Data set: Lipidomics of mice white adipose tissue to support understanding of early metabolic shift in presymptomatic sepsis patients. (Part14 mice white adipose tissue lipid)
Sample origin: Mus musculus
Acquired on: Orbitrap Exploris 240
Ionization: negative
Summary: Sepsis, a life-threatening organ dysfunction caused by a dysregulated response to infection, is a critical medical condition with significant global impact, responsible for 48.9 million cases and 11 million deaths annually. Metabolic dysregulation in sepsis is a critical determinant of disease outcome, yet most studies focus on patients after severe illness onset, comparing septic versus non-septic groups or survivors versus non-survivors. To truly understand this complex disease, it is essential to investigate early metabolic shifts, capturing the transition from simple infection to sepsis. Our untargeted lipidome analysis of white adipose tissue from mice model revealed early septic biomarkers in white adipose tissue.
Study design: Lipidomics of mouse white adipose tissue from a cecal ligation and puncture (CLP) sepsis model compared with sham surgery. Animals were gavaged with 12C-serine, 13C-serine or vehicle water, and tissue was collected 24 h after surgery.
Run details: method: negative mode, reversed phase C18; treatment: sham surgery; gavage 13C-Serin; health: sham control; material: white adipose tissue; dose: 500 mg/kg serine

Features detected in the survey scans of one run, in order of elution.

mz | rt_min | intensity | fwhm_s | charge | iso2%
745.500 | 6.00 | 3.0e5 | 9 | 1 | -
938.043 | 6.00 | 3.0e5 | 5 | - | -
653.087 | 6.00 | 2.6e5 | 6 | 1 | 53
831.111 | 6.00 | 2.3e5 | 5 | 1 | 109
861.109 | 6.01 | 1.5e6 | 6 | 1 | 22
1487.286 | 6.01 | 6.5e5 | 4 | 1 | -
671.099 | 6.01 | 6.4e5 | 6 | 1 | 46
905.114 | 6.01 | 2.9e5 | 6 | - | -
876.037 | 6.01 | 2.5e5 | 7 | 1 | -
802.122 | 6.01 | 2.4e5 | 7 | - | -
833.034 | 6.01 | 1.9e5 | 6 | 1 | 103
870.001 | 6.02 | 1.4e6 | 6 | 1 | 49
868.003 | 6.02 | 1.2e6 | 6 | 1 | -
808.572 | 6.02 | 3.2e5 | 13 | - | -
903.114 | 6.02 | 3.1e5 | 10 | - | -
928.015 | 6.02 | 2.1e5 | 5 | 1 | -
758.496 | 6.02 | 1.9e5 | 6 | - | -
930.502 | 6.03 | 2.3e5 | 8 | 2 | -
790.508 | 6.03 | 2.0e5 | 9 | - | -
873.160 | 6.03 | 1.9e5 | 22 | - | -
762.529 | 6.04 | 2.8e5 | 8 | 1 | -
736.515 | 6.04 | 2.1e5 | 7 | 1 | -
953.122 | 6.07 | 8.7e5 | 8 | 1 | 76
341.049 | 6.08 | 1.9e5 | 23 | - | -
808.548 | 6.09 | 4.5e5 | 7 | 1 | -
686.476 | 6.09 | 2.8e5 | 8 | 1 | -
764.525 | 6.09 | 2.1e5 | 7 | - | -
888.150 | 6.10 | 2.2e5 | 3 | 1 | -
845.146 | 6.11 | 1.2e6 | 4 | 1 | 50
864.071 | 6.11 | 1.1e6 | 4 | 1 | 79
856.041 | 6.11 | 5.7e5 | 4 | 1 | 39
817.145 | 6.11 | 2.2e5 | 12 | 1 | -
878.123 | 6.11 | 2.1e5 | 4 | - | -
670.473 | 6.11 | 1.9e5 | 23 | - | -
746.170 | 6.12 | 1.1e6 | 4 | - | -
874.100 | 6.12 | 9.3e5 | 5 | 1 | 45
786.507 | 6.12 | 9.0e5 | 4 | 1 | 22
719.148 | 6.12 | 8.7e5 | 6 | - | -
747.170 | 6.12 | 8.4e5 | 4 | 1 | 32
721.146 | 6.12 | 8.1e5 | 5 | 1 | 32
